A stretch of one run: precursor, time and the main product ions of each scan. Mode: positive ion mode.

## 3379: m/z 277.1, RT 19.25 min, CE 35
260.0/100
261.2/10
162.9/8

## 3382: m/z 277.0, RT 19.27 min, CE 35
260.0/100
162.9/9
261.1/8

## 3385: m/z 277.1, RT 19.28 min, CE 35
260.0/100
261.1/8
162.9/8

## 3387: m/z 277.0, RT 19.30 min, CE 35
260.0/100
261.1/9
163.0/7

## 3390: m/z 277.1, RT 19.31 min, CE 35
260.0/100
261.1/10
163.0/8

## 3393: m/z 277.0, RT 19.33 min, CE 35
260.0/100
162.9/9
261.0/8

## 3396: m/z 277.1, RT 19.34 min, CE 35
260.0/100
261.1/8
162.9/8

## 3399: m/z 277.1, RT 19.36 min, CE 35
260.0/100
261.1/9
163.0/8

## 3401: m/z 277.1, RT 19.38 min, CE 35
260.0/100
162.9/9
261.1/9

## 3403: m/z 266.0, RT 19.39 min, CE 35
249.1/100

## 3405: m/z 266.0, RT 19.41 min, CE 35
249.0/100

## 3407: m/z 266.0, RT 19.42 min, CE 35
249.1/100

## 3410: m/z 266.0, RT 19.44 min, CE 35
249.1/100

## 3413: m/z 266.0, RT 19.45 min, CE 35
249.0/100

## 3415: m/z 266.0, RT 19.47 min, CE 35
249.1/100

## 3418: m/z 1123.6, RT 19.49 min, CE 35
1065.6/100
1066.6/62
1105.6/24
1067.6/18
1106.6/16
994.6/6
1107.6/6
995.6/5

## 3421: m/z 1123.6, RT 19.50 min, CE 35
1065.6/100
1066.6/55
1105.6/24
1067.7/19
1106.7/16
994.5/8
1107.8/5
1095.6/4
995.6/4

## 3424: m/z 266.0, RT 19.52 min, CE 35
249.1/100

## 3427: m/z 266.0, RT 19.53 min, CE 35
249.1/100
248.5/8

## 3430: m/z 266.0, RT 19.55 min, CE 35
249.0/100

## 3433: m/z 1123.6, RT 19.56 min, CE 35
1065.6/100
1066.6/68
1105.7/24
1067.7/20
1106.6/15
994.6/9
1107.7/5
995.6/4
1037.7/4

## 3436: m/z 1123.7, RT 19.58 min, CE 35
1065.6/100
1066.6/58
1105.6/21
1067.7/17
1106.7/15
994.5/7
1107.7/5
995.6/4

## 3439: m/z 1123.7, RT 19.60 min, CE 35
1065.6/100
1066.6/61
1105.7/24
1067.7/21
1106.7/15
994.5/7
1095.7/5
1107.8/5
1037.6/4
995.6/4

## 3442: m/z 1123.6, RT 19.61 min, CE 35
1065.6/100
1066.6/67
1105.7/25
1067.6/20
1106.6/15
994.6/7
1107.8/6
995.5/5

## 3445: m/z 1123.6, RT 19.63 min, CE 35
1065.6/100
1066.6/66
1105.7/20
1067.7/18
1106.7/17
994.5/8
1107.7/7
995.5/6

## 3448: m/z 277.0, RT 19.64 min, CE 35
260.0/100
98.0/90
261.1/6

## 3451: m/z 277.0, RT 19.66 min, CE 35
98.0/100
260.0/83
261.2/5

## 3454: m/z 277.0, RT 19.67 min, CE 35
98.0/100
260.1/89

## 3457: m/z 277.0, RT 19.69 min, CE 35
98.1/100
260.0/76
261.2/4

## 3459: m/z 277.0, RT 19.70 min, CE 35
98.0/100
260.1/82

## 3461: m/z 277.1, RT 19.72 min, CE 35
98.0/100
260.1/73
261.2/7
99.1/5

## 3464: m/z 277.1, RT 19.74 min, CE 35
98.0/100
260.1/79
261.1/6
99.0/4

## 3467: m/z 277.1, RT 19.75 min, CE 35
98.0/100
260.1/74
261.2/5
99.1/4

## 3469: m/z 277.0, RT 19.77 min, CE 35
98.0/100
260.2/70

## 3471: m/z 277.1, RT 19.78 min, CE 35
98.0/100
260.1/69
261.1/6

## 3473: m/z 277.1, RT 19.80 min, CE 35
98.0/100
260.0/73
261.2/6

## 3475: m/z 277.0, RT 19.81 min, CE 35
98.1/100
260.1/69
261.1/5

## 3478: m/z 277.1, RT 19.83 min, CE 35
98.0/100
260.1/72
261.2/4

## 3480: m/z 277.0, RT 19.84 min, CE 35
98.1/100
260.1/81
261.1/5

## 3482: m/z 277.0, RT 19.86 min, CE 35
98.1/100
260.2/76

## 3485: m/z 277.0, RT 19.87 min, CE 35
98.0/100
260.1/72
261.1/6

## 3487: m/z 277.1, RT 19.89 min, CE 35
98.0/100
260.1/75
261.2/6

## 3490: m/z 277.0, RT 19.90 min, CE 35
98.0/100
260.1/79
261.2/5

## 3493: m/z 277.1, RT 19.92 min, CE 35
98.0/100
260.1/74
261.2/5

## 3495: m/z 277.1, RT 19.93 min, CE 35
98.1/100
260.1/72
261.1/6
99.0/4

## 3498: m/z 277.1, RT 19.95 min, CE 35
98.0/100
260.1/71
261.1/6

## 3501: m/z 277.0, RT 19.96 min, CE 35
98.0/100
260.1/72

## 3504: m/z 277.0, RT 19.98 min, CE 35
98.0/100
260.1/75

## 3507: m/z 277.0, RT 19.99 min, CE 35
98.0/100
260.1/70
261.1/7

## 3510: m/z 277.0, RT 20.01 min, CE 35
98.0/100
260.1/76

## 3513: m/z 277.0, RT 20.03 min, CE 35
98.0/100
260.2/74
261.2/5

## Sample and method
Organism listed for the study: Lotus japonicus
Mass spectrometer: LTQ-FT (Thermo Fisher Scientific)
Sample: tissue: stem; ecotype: MG-20; organism: Lotus japonicus
Data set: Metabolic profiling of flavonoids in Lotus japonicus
